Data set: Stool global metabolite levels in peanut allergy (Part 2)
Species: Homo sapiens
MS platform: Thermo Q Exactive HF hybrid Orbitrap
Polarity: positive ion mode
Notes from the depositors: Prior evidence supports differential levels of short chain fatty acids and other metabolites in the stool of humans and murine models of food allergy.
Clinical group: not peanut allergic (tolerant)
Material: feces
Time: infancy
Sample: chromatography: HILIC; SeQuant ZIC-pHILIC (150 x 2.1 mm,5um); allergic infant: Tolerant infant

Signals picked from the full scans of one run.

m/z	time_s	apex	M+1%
239.1128	468	7.4e5	9
232.1283	468	4.9e5	-
203.1031	468	4.3e5	-
267.0963	468	4.1e5	-
278.1220	468	3.6e5	-
198.0755	468	3.3e5	-
150.0780	468	3.0e5	-
259.1751	468	2.9e5	-
287.1248	468	2.8e5	-
129.0551	468	2.5e5	-
264.1093	468	2.2e5	-
202.0716	468	2.0e5	-
246.0961	468	2.0e5	-
212.0386	468	2.0e5	-
327.1566	468	1.9e5	-
344.1837	468	1.8e5	-
306.1925	468	1.8e5	-
289.0841	468	1.8e5	-
189.1239	468	1.8e5	-
275.1258	468	1.7e5	-
198.1966	468	1.7e5	-
211.1185	468	1.5e5	-
128.0707	468	1.3e5	-
260.1125	468	1.2e5	-
184.0608	468	1.2e5	-
171.1132	470	6.5e5	-
173.0924	470	5.4e5	-
256.1377	470	5.0e5	-
171.0768	470	4.1e5	-
619.3163	470	3.9e5	34
104.0712	470	3.5e5	-
287.1221	470	3.1e5	-
132.0665	470	3.1e5	-
318.1643	470	2.2e5	-
142.0634	470	1.8e5	-
329.1442	470	1.6e5	-
219.0984	470	1.6e5	-
131.0818	470	1.4e5	-
232.0807	470	1.3e5	-
283.1302	470	1.3e5	-
171.1496	470	1.3e5	-
185.0926	470	1.3e5	-
86.0607	470	1.2e5	-
168.0903	470	1.2e5	-
187.0788	470	1.2e5	-
267.0987	472	3.8e5	-
259.1775	472	3.6e5	-
213.0988	472	2.6e5	-
202.1190	472	2.6e5	-
264.1067	472	2.5e5	-
141.0960	472	2.5e5	-
360.2032	472	2.5e5	-
178.1076	472	1.9e5	-
275.1233	472	1.9e5	-
246.0985	472	1.6e5	-
170.0452	472	1.5e5	-
138.0664	472	1.5e5	-
216.0874	472	1.4e5	-
95.0608	472	1.4e5	-
164.0708	472	1.3e5	-
162.0553	472	1.2e5	-
147.0767	472	1.2e5	-
232.1171	474	4.0e5	-
166.0867	474	3.0e5	-
360.1997	474	2.3e5	-
130.0594	474	2.1e5	-
227.0709	475	2.8e5	-
243.1327	475	2.8e5	-
326.1802	475	2.7e5	-
130.1132	475	2.3e5	-
172.0608	475	2.3e5	-
177.0956	475	1.9e5	-
322.1986	475	1.8e5	-
156.0659	475	1.7e5	-
429.1455	475	1.7e5	-
164.0570	475	1.7e5	-
198.1975	475	1.6e5	-
184.0640	475	1.4e5	-
342.1965	475	1.4e5	-
203.3954	475	1.3e5	-
221.1128	477	7.3e5	-
84.0814	477	6.7e5	-
204.1408	477	4.3e5	-
291.1021	477	4.1e5	21
291.0993	477	4.0e5	21
234.1500	477	2.9e5	19
203.1397	477	2.7e5	-
342.2002	477	2.6e5	-
132.0471	477	2.6e5	-
182.0815	477	2.6e5	-
157.0975	477	2.6e5	-
142.0866	477	2.5e5	-
84.0450	477	2.5e5	-
167.0820	477	2.2e5	-
219.0964	477	2.1e5	-
140.0344	477	2.0e5	-
283.1272	477	1.6e5	-
422.2053	477	1.6e5	-
86.0830	477	1.5e5	-
231.1335	477	1.2e5	-
253.1304	478	6.2e5	-
290.1724	478	4.3e5	-
192.1232	478	4.1e5	-
326.1835	478	3.5e5	-
131.7418	478	3.3e5	-
234.1477	478	3.2e5	17
168.0661	478	2.3e5	-
86.1114	478	2.3e5	-
344.1797	478	1.8e5	-
127.0504	478	1.7e5	-
132.1248	478	1.3e5	-
318.1896	480	6.3e5	17
135.1019	480	6.2e5	-
196.0970	480	5.5e5	-
235.1199	480	5.4e5	-
320.1801	480	4.1e5	9
172.0609	480	4.0e5	-
322.1958	480	2.9e5	-
211.0686	480	2.8e5	-
167.0563	480	2.4e5	-
239.1016	480	2.1e5	-
265.1530	480	2.1e5	-
202.1070	480	2.1e5	-
170.0815	480	1.9e5	-
112.0509	480	1.8e5	-
224.1390	480	1.7e5	-
131.7701	480	1.6e5	-
138.0550	480	1.5e5	-
257.1128	480	1.3e5	-
247.0793	480	1.2e5	-
241.1192	480	1.2e5	-
69.0707	482	5.4e5	-
266.1233	482	4.9e5	-
231.1713	482	4.5e5	-
290.1696	482	4.1e5	-
318.1925	482	4.0e5	26
104.0712	482	3.8e5	-
132.1571	482	2.8e5	-
116.0710	482	2.7e5	-
132.0864	482	2.4e5	-
265.1560	482	2.0e5	-
212.0385	482	1.8e5	-
344.1835	482	1.6e5	-
332.1796	482	1.6e5	-
188.1114	482	1.6e5	-
219.1347	482	1.4e5	-
132.4354	482	1.4e5	-
603.2903	482	1.4e5	-
198.0762	483	5.5e5	-
231.1692	483	4.4e5	-
132.0765	483	4.4e5	-
235.1099	483	2.4e5	-
86.0825	483	2.1e5	-
126.0553	483	2.0e5	-
211.0701	483	2.0e5	-
375.2219	483	1.9e5	-
187.0718	483	1.9e5	-
153.0661	483	1.6e5	-
422.2729	483	1.5e5	-
133.1329	483	1.4e5	-
266.1256	485	7.9e5	15
369.2082	485	6.2e5	-
259.0952	485	4.2e5	-
235.1121	485	3.0e5	-
226.1025	485	2.8e5	-
169.0610	485	2.7e5	-
132.0478	485	2.7e5	-
208.0642	485	2.7e5	-
249.1220	485	2.3e5	-
202.1080	485	2.1e5	-
192.1236	485	2.1e5	-
224.1403	485	1.9e5	-
131.7427	485	1.9e5	-
239.1038	485	1.9e5	-
375.2255	485	1.8e5	-
212.1125	485	1.7e5	-
230.1020	485	1.7e5	-
178.1080	485	1.6e5	-
254.0664	485	1.6e5	-
421.2359	485	1.5e5	-
218.1384	485	1.4e5	-
308.2054	485	1.3e5	-
420.2357	486	6.9e5	23
169.0614	486	2.2e5	-
115.0870	486	2.0e5	-
201.0877	486	2.0e5	-
422.2008	486	1.7e5	-
249.1246	486	1.5e5	-
300.3374	486	1.3e5	-
188.1285	486	1.2e5	-
139.0802	488	3.9e5	-
194.1030	488	3.6e5	-
254.2111	488	1.5e5	-
137.0270	488	1.5e5	-
286.1385	488	1.4e5	-
290.1412	490	6.8e5	-
386.1647	490	6.2e5	18
259.0927	490	3.7e5	-
150.0891	490	2.9e5	-
353.1364	490	1.8e5	-
